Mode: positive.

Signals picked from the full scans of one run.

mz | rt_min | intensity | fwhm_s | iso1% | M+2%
568.561 | 17.07 | 8.7e1 | 6 | - | -
536.512 | 17.07 | 7.9e1 | 8 | - | -
607.586 | 17.08 | 6.7e1 | 17 | - | -
634.609 | 17.09 | 1.0e2 | 6 | - | -
576.536 | 17.09 | 9.6e1 | 9 | - | -
562.521 | 17.09 | 8.9e1 | 32 | - | -
608.592 | 17.10 | 1.2e2 | 3 | 42 | -
566.561 | 17.10 | 1.0e2 | 4 | - | -
648.630 | 17.10 | 9.6e1 | 22 | 56 | -
662.639 | 17.10 | 7.8e1 | 3 | - | -
620.598 | 17.12 | 1.2e2 | 21 | 57 | -
574.522 | 17.12 | 6.9e1 | 17 | - | -
789.499 | 17.13 | 1.1e2 | 4 | 49 | -
595.592 | 17.13 | 7.0e1 | 14 | - | -
596.596 | 17.14 | 1.2e2 | 9 | 47 | -
644.602 | 17.14 | 7.8e1 | 24 | - | -
606.584 | 17.15 | 1.3e2 | 29 | - | -
634.616 | 17.15 | 1.1e2 | 29 | 51 | -
604.567 | 17.15 | 1.1e2 | 16 | - | -
662.645 | 17.15 | 8.5e1 | 41 | - | -
592.573 | 17.16 | 1.3e2 | 12 | - | -
578.552 | 17.16 | 1.1e2 | 32 | - | -
632.602 | 17.16 | 1.0e2 | 8 | - | -
590.554 | 17.17 | 1.0e2 | 40 | - | -
632.592 | 17.17 | 1.0e2 | 13 | - | -
580.575 | 17.17 | 1.4e2 | 4 | - | -
550.523 | 17.17 | 1.0e2 | 26 | - | -
648.634 | 17.17 | 9.2e1 | 8 | - | -
602.548 | 17.17 | 8.2e1 | 13 | - | -
621.608 | 17.17 | 6.9e1 | 5 | - | -
564.538 | 17.18 | 1.0e2 | 26 | - | -
548.506 | 17.18 | 7.7e1 | 24 | - | -
664.657 | 17.18 | 7.3e1 | 12 | - | -
618.579 | 17.19 | 1.1e2 | 14 | - | -
650.645 | 17.19 | 8.6e1 | 46 | - | -
660.629 | 17.19 | 8.3e1 | 19 | 50 | -
607.577 | 17.20 | 7.4e1 | 9 | - | -
579.554 | 17.20 | 6.6e1 | 36 | - | -
580.566 | 17.21 | 1.1e2 | 26 | - | -
646.614 | 17.21 | 1.0e2 | 14 | 50 | -
554.556 | 17.21 | 8.4e1 | 35 | - | -
594.582 | 17.22 | 1.4e2 | 52 | - | -
658.614 | 17.22 | 7.6e1 | 11 | - | -
568.564 | 17.23 | 8.1e1 | 7 | - | -
630.584 | 17.23 | 7.4e1 | 17 | - | -
536.505 | 17.23 | 7.4e1 | 22 | - | -
421.320 | 17.23 | 2.1e2 | 9 | - | -
688.657 | 17.24 | 6.5e1 | 25 | - | -
552.540 | 17.25 | 1.1e2 | 30 | - | -
602.563 | 17.26 | 6.5e1 | 5 | - | -
685.422 | 17.27 | 1.2e3 | 6 | 47 | -
708.498 | 17.27 | 2.7e2 | 7 | 54 | 13
764.518 | 17.27 | 2.7e2 | 7 | 41 | 11
578.560 | 17.27 | 1.2e2 | 6 | - | -
694.487 | 17.28 | 3.6e2 | 6 | 47 | 14
763.506 | 17.28 | 3.4e2 | 6 | - | -
663.444 | 17.28 | 2.5e2 | 7 | 48 | -
564.541 | 17.28 | 9.3e1 | 3 | - | -
660.623 | 17.28 | 8.3e1 | 5 | - | -
680.467 | 17.28 | 6.9e1 | 4 | - | -
750.508 | 17.28 | 1.5e2 | 7 | 54 | 22
742.487 | 17.28 | 1.4e2 | 7 | 55 | -
701.400 | 17.28 | 8.1e1 | 5 | 50 | -
602.550 | 17.30 | 7.5e1 | 19 | - | -
596.594 | 17.32 | 8.5e1 | 6 | - | -
592.575 | 17.33 | 1.1e2 | 3 | - | -
646.620 | 17.33 | 8.5e1 | 4 | - | -
566.878 | 17.33 | 7.2e1 | 29 | - | -
648.626 | 17.34 | 9.8e1 | 25 | - | -
265.959 | 17.34 | 7.4e1 | 33 | - | -
674.641 | 17.34 | 6.8e1 | 17 | - | -
634.866 | 17.34 | 7.6e1 | 22 | - | -
676.657 | 17.34 | 7.0e1 | 18 | - | -
620.599 | 17.36 | 1.3e2 | 19 | - | -
536.509 | 17.36 | 8.2e1 | 8 | - | -
430.910 | 17.37 | 1.3e2 | 21 | - | -
566.552 | 17.37 | 1.2e2 | 41 | - | -
632.600 | 17.37 | 1.1e2 | 30 | - | -
775.517 | 17.38 | 1.8e2 | 5 | 45 | -
606.582 | 17.38 | 1.2e2 | 23 | 48 | -
582.583 | 17.38 | 1.1e2 | 19 | - | -
624.625 | 17.38 | 8.6e1 | 12 | - | -
576.542 | 17.38 | 7.6e1 | 3 | - | -
618.587 | 17.39 | 1.0e2 | 9 | - | -
610.614 | 17.39 | 1.0e2 | 33 | - | -
574.526 | 17.39 | 7.0e1 | 3 | - | -
648.632 | 17.40 | 9.3e1 | 5 | - | -
564.538 | 17.41 | 1.2e2 | 27 | 39 | -
660.630 | 17.41 | 8.1e1 | 7 | - | -
588.535 | 17.41 | 7.8e1 | 37 | - | -
524.506 | 17.41 | 7.7e1 | 56 | - | -
526.515 | 17.41 | 7.0e1 | 8 | 42 | -
592.568 | 17.42 | 1.1e2 | 4 | - | -
550.518 | 17.43 | 9.1e1 | 9 | - | -
638.647 | 17.43 | 6.8e1 | 7 | - | -
578.553 | 17.44 | 1.2e2 | 36 | - | -
540.534 | 17.44 | 8.7e1 | 14 | - | -
622.613 | 17.45 | 1.2e2 | 68 | - | -
596.599 | 17.45 | 9.6e1 | 14 | - | -
522.492 | 17.45 | 6.7e1 | 6 | - | -
526.521 | 17.46 | 6.5e1 | 4 | - | -
797.497 | 17.47 | 8.0e3 | 3 | 46 | 14
865.487 | 17.47 | 6.6e2 | 4 | 54 | -
731.419 | 17.47 | 5.2e2 | 4 | 44 | -
1573.011 | 17.47 | 1.3e2 | 3 | - | -
613.473 | 17.47 | 1.2e2 | 2 | - | -
793.408 | 17.47 | 1.2e2 | 3 | - | -
610.609 | 17.47 | 9.9e1 | 7 | - | -
904.500 | 17.47 | 8.2e1 | 3 | - | -
644.596 | 17.47 | 7.2e1 | 29 | - | -
725.395 | 17.47 | 6.6e1 | 4 | - | -
771.448 | 17.48 | 7.4e2 | 3 | 51 | 15
792.547 | 17.48 | 6.1e2 | 3 | - | -
793.540 | 17.48 | 3.2e2 | 4 | - | -
813.476 | 17.48 | 2.1e2 | 4 | 56 | -
753.391 | 17.48 | 2.0e2 | 3 | 44 | -
1001.460 | 17.48 | 1.2e2 | 4 | 51 | -
636.627 | 17.48 | 1.0e2 | 16 | - | -
833.445 | 17.48 | 1.0e2 | 4 | - | -
933.475 | 17.48 | 8.4e1 | 3 | - | -
1069.436 | 17.48 | 6.9e1 | 3 | - | -
691.393 | 17.49 | 4.1e2 | 3 | 40 | 14
604.567 | 17.50 | 1.1e2 | 15 | - | -
616.570 | 17.50 | 8.6e1 | 25 | - | -
634.611 | 17.50 | 1.1e2 | 26 | - | -
618.580 | 17.50 | 1.1e2 | 8 | - | -
646.614 | 17.50 | 8.6e1 | 26 | - | -
674.646 | 17.50 | 8.2e1 | 26 | - | -
658.612 | 17.50 | 7.0e1 | 17 | - | -
636.634 | 17.51 | 9.8e1 | 5 | - | -
576.536 | 17.51 | 9.3e1 | 33 | 50 | -
536.508 | 17.51 | 8.3e1 | 24 | - | -
574.519 | 17.51 | 7.3e1 | 18 | - | -
534.490 | 17.51 | 6.6e1 | 29 | 49 | -
650.650 | 17.52 | 8.4e1 | 4 | - | -
664.657 | 17.52 | 7.6e1 | 21 | - | -
552.539 | 17.53 | 1.4e2 | 20 | - | -
582.581 | 17.53 | 1.0e2 | 7 | - | -
685.427 | 17.53 | 8.6e1 | 12 | - | -
568.570 | 17.53 | 7.9e1 | 7 | - | -
630.579 | 17.53 | 7.5e1 | 15 | - | -
676.659 | 17.53 | 6.8e1 | 10 | - | -
660.629 | 17.54 | 8.6e1 | 21 | - | -
144.980 | 17.54 | 8.3e1 | 86 | - | -
538.524 | 17.55 | 8.5e1 | 9 | - | -
616.564 | 17.55 | 7.2e1 | 5 | - | -
592.563 | 17.56 | 1.3e2 | 17 | - | -
580.575 | 17.56 | 1.1e2 | 9 | - | -
594.589 | 17.61 | 9.4e1 | 4 | - | -
226.948 | 17.64 | 3.3e2 | 17 | - | -
906.810 | 17.64 | 1.1e2 | 8 | - | -
566.880 | 17.65 | 1.6e2 | 12 | - | -
702.851 | 17.65 | 1.5e2 | 10 | - | -
634.863 | 17.65 | 1.3e2 | 12 | - | -
620.606 | 17.65 | 1.0e2 | 3 | - | -
1042.782 | 17.65 | 8.5e1 | 7 | - | -
646.608 | 17.65 | 7.6e1 | 4 | 60 | -
770.839 | 17.66 | 1.5e2 | 6 | - | -
634.868 | 17.66 | 1.4e2 | 8 | - | -
362.922 | 17.66 | 1.3e2 | 13 | - | -
974.792 | 17.66 | 8.9e1 | 8 | - | -
498.893 | 17.66 | 1.4e2 | 12 | - | -
838.819 | 17.66 | 1.2e2 | 10 | 22 | -
770.830 | 17.68 | 1.2e2 | 6 | - | -
606.580 | 17.70 | 1.0e2 | 6 | - | -
596.589 | 17.70 | 8.6e1 | 5 | - | -
580.564 | 17.71 | 1.0e2 | 7 | - | -
650.639 | 17.71 | 9.0e1 | 21 | - | -
635.612 | 17.72 | 7.6e1 | 7 | - | -
606.587 | 17.73 | 1.2e2 | 4 | 56 | -
676.661 | 17.73 | 7.0e1 | 9 | - | -
592.571 | 17.75 | 1.2e2 | 8 | - | -
538.518 | 17.75 | 8.3e1 | 10 | - | -
540.535 | 17.75 | 7.9e1 | 7 | - | -
644.589 | 17.75 | 7.2e1 | 6 | - | -
638.647 | 17.75 | 6.6e1 | 4 | - | -
636.632 | 17.76 | 1.0e2 | 5 | - | -
648.627 | 17.76 | 9.3e1 | 9 | - | -
646.615 | 17.76 | 8.2e1 | 8 | - | -
265.960 | 17.76 | 8.0e1 | 5 | - | -
602.553 | 17.76 | 6.9e1 | 12 | - | -
620.598 | 17.77 | 1.2e2 | 10 | - | -
604.572 | 17.77 | 8.4e1 | 8 | - | -
664.659 | 17.77 | 7.5e1 | 15 | - | -
548.510 | 17.77 | 6.8e1 | 10 | - | -
610.616 | 17.77 | 9.4e1 | 4 | - | -
554.555 | 17.77 | 7.3e1 | 11 | - | -
582.581 | 17.78 | 9.9e1 | 9 | - | -
562.524 | 17.78 | 8.3e1 | 15 | - | -
630.581 | 17.78 | 6.5e1 | 4 | - | -
144.979 | 17.79 | 2.8e2 | 15 | - | -
146.978 | 17.79 | 1.6e2 | 15 | - | -
580.569 | 17.79 | 9.7e1 | 3 | 58 | -
103.955 | 17.80 | 1.4e2 | 9 | - | -
488.810 | 17.81 | 1.7e2 | 3 | - | -
487.813 | 17.81 | 1.6e2 | 3 | - | -
527.840 | 17.81 | 1.3e2 | 3 | - | -
445.787 | 17.81 | 1.3e2 | 4 | - | -
149.950 | 17.82 | 4.3e2 | 2 | - | -
151.948 | 17.82 | 2.7e2 | 2 | - | -
